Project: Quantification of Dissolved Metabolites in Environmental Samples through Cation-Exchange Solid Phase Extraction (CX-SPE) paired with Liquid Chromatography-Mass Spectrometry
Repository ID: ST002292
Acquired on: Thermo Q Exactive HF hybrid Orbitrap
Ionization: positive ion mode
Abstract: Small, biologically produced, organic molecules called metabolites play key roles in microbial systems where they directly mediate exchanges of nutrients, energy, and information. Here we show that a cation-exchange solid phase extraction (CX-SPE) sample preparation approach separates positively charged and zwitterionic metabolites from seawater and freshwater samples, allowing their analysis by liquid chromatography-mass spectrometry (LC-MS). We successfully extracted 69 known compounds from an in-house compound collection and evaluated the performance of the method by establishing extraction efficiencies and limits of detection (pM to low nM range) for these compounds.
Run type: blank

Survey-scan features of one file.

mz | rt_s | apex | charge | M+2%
134.071 | 460 | 3.8e5 | - | -
114.067 | 460 | 3.8e5 | - | -
156.077 | 460 | 3.8e5 | - | -
189.114 | 460 | 3.3e5 | - | -
153.077 | 460 | 3.2e5 | - | -
231.135 | 460 | 3.0e5 | - | -
100.051 | 460 | 2.9e5 | - | -
195.088 | 460 | 2.8e5 | - | -
162.103 | 460 | 2.8e5 | - | -
141.074 | 460 | 2.8e5 | - | -
143.118 | 460 | 2.7e5 | - | -
123.092 | 460 | 2.6e5 | - | -
229.120 | 460 | 2.5e5 | - | -
96.056 | 460 | 2.4e5 | - | -
143.082 | 460 | 2.3e5 | - | -
153.102 | 460 | 2.2e5 | - | -
100.076 | 460 | 2.2e5 | - | -
70.066 | 460 | 2.2e5 | - | -
123.056 | 460 | 2.1e5 | - | -
144.077 | 460 | 2.1e5 | - | -
228.124 | 460 | 2.0e5 | - | -
107.061 | 460 | 2.0e5 | - | -
187.108 | 460 | 1.9e5 | - | -
71.061 | 460 | 1.9e5 | - | -
273.146 | 460 | 1.9e5 | - | -
257.151 | 460 | 1.8e5 | - | -
230.140 | 460 | 1.8e5 | - | -
141.066 | 460 | 1.7e5 | - | -
141.114 | 460 | 1.7e5 | - | -
129.066 | 460 | 1.7e5 | - | -
198.124 | 460 | 1.7e5 | - | -
157.097 | 460 | 1.7e5 | - | -
215.104 | 460 | 1.6e5 | - | -
159.077 | 460 | 1.6e5 | - | -
239.149 | 460 | 1.6e5 | - | -
169.097 | 460 | 1.5e5 | - | -
69.045 | 460 | 1.4e5 | - | -
279.158 | 460 | 1.2e5 | - | -
127.050 | 460 | 1.1e5 | - | -
127.062 | 460 | 1.0e5 | - | -
412.391 | 460 | 1.0e5 | - | -
139.123 | 460 | 9.8e4 | - | -
130.061 | 460 | 9.7e4 | - | -
105.045 | 461 | 1.1e5 | - | -
222.113 | 462 | 2.0e5 | - | -
117.114 | 465 | 4.4e5 | - | -
105.045 | 466 | 1.0e5 | - | -
238.144 | 466 | 1.0e5 | - | -
337.983 | 470 | 1.2e5 | - | -
310.890 | 475 | 1.7e5 | - | -
60.045 | 476 | 4.9e5 | - | -
114.987 | 476 | 3.3e5 | - | -
64.017 | 476 | 1.4e5 | - | -
117.114 | 477 | 8.0e5 | 1 | -
116.985 | 477 | 3.0e5 | - | -
312.888 | 477 | 1.8e5 | - | -
508.792 | 477 | 1.2e5 | - | -
425.025 | 477 | 1.2e5 | - | -
506.794 | 477 | 1.1e5 | - | -
605.744 | 477 | 1.1e5 | - | -
199.038 | 478 | 2.0e6 | - | -
197.040 | 478 | 2.0e6 | - | -
126.896 | 478 | 2.6e5 | - | -
124.898 | 480 | 2.6e5 | - | -
335.986 | 480 | 1.3e5 | - | -
62.982 | 487 | 1.3e5 | - | -
87.092 | 487 | 1.9e7 | - | -
112.087 | 487 | 1.1e7 | 1 | -
111.092 | 487 | 8.3e6 | - | -
97.077 | 487 | 7.7e6 | - | -
98.072 | 487 | 7.1e6 | - | -
181.012 | 487 | 6.2e6 | 1 | -
85.077 | 487 | 4.2e6 | - | -
124.087 | 487 | 3.2e6 | 1 | -
83.061 | 487 | 2.9e6 | 1 | -
113.108 | 487 | 2.3e6 | - | -
126.103 | 487 | 2.0e6 | - | -
110.072 | 487 | 2.0e6 | - | -
115.087 | 487 | 1.9e6 | - | -
140.082 | 487 | 1.8e6 | - | -
129.102 | 487 | 1.8e6 | - | -
122.072 | 487 | 1.6e6 | - | -
99.092 | 487 | 1.6e6 | - | -
154.098 | 487 | 1.5e6 | - | -
137.082 | 487 | 1.5e6 | - | -
136.087 | 487 | 1.4e6 | - | -
151.098 | 487 | 1.3e6 | - | -
103.087 | 487 | 1.3e6 | - | -
102.067 | 487 | 1.2e6 | - | -
127.087 | 487 | 1.2e6 | - | -
163.098 | 487 | 1.0e6 | - | -
100.087 | 487 | 9.3e5 | - | -
138.103 | 487 | 8.7e5 | - | -
150.103 | 487 | 8.6e5 | - | -
109.076 | 487 | 8.6e5 | - | -
168.113 | 487 | 8.4e5 | - | -
113.071 | 487 | 8.1e5 | - | -
165.114 | 487 | 8.0e5 | - | -
139.098 | 487 | 7.9e5 | - | -
89.072 | 487 | 7.7e5 | - | -
101.108 | 487 | 7.0e5 | - | -
126.066 | 487 | 6.9e5 | - | -
84.056 | 487 | 6.8e5 | - | -
149.082 | 487 | 6.8e5 | - | -
145.097 | 487 | 6.7e5 | - | -
99.056 | 487 | 6.4e5 | - | -
175.098 | 487 | 6.4e5 | - | -
125.071 | 487 | 6.3e5 | 1 | -
178.109 | 487 | 6.3e5 | - | -
167.093 | 487 | 6.3e5 | - | -
117.103 | 487 | 6.3e5 | - | -
142.098 | 487 | 6.0e5 | - | -
117.066 | 487 | 5.9e5 | - | -
190.109 | 487 | 5.9e5 | - | -
131.082 | 487 | 5.8e5 | - | -
164.093 | 487 | 5.7e5 | - | -
148.087 | 487 | 5.6e5 | - | -
128.082 | 487 | 5.2e5 | - | -
166.098 | 487 | 5.1e5 | - | -
114.067 | 487 | 4.8e5 | - | -
140.118 | 487 | 4.8e5 | - | -
152.082 | 487 | 4.5e5 | - | -
177.114 | 487 | 4.5e5 | - | -
139.087 | 487 | 4.4e5 | - | -
86.061 | 487 | 4.2e5 | - | -
141.102 | 487 | 3.9e5 | - | -
100.051 | 487 | 3.8e5 | - | -
156.077 | 487 | 3.7e5 | - | -
108.056 | 487 | 3.7e5 | - | -
152.118 | 487 | 3.7e5 | - | -
138.066 | 487 | 3.6e5 | - | -
195.124 | 487 | 3.5e5 | - | -
125.108 | 487 | 3.5e5 | - | -
176.093 | 487 | 3.1e5 | - | -
70.066 | 487 | 3.0e5 | - | -
180.113 | 487 | 2.8e5 | - | -
207.124 | 487 | 2.8e5 | - | -
232.120 | 487 | 2.8e5 | - | -
153.077 | 487 | 2.7e5 | - | -
143.082 | 487 | 2.7e5 | - | -
164.082 | 487 | 2.6e5 | - | -
189.114 | 487 | 2.6e5 | - | -
134.071 | 487 | 2.6e5 | - | -
239.065 | 487 | 2.5e5 | - | -
162.103 | 487 | 2.4e5 | - | -
71.061 | 487 | 2.4e5 | - | -
81.045 | 487 | 2.3e5 | - | -
144.077 | 487 | 2.2e5 | - | -
153.102 | 487 | 2.2e5 | - | -
233.114 | 487 | 2.1e5 | - | -
123.092 | 487 | 2.1e5 | - | -
157.097 | 487 | 2.0e5 | - | -
141.074 | 487 | 1.9e5 | - | -
141.114 | 487 | 1.8e5 | - | -
96.056 | 487 | 1.8e5 | - | -
195.088 | 487 | 1.7e5 | - | -
246.135 | 487 | 1.7e5 | - | -
123.056 | 487 | 1.6e5 | - | -
141.066 | 487 | 1.6e5 | - | -
198.124 | 487 | 1.5e5 | - | -
107.061 | 487 | 1.5e5 | - | -
229.119 | 487 | 1.3e5 | - | -
230.140 | 487 | 1.3e5 | - | -
135.067 | 487 | 1.2e5 | - | -
169.097 | 487 | 1.2e5 | - | -
121.076 | 487 | 1.2e5 | - | -
215.104 | 487 | 1.1e5 | - | -
273.147 | 487 | 1.1e5 | - | -
239.150 | 487 | 1.1e5 | - | -
257.151 | 487 | 1.0e5 | - | -
89.035 | 487 | 1.0e5 | - | -
252.145 | 487 | 9.7e4 | - | -
213.094 | 489 | 1.4e5 | - | -
60.058 | 494 | 3.4e5 | - | -
105.045 | 498 | 1.1e5 | - | -
102.092 | 499 | 1.5e5 | - | -
91.030 | 503 | 2.5e5 | - | -
60.058 | 508 | 3.6e5 | - | -
62.061 | 508 | 2.6e5 | - | -
62.982 | 508 | 1.4e5 | - | -
411.989 | 511 | 2.3e5 | - | -
339.621 | 511 | 1.2e5 | - | -
431.014 | 511 | 1.1e5 | - | -
162.009 | 514 | 1.3e5 | - | -
222.113 | 515 | 4.1e6 | 1 | 1
445.165 | 515 | 1.3e6 | 1 | 8
144.982 | 515 | 4.4e5 | - | -
235.081 | 515 | 3.6e5 | - | -
340.083 | 515 | 2.7e5 | - | -
236.073 | 515 | 2.3e5 | 1 | -
429.016 | 515 | 2.2e5 | - | -
128.954 | 515 | 1.9e5 | - | -
405.200 | 515 | 1.1e5 | 1 | -
212.033 | 515 | 1.1e5 | - | -
413.988 | 516 | 1.0e5 | - | -
146.980 | 517 | 2.1e5 | - | -
81.045 | 517 | 1.7e5 | - | -
224.128 | 519 | 1.2e6 | 1 | -
60.045 | 519 | 6.2e5 | - | -
60.058 | 520 | 3.7e5 | - | -
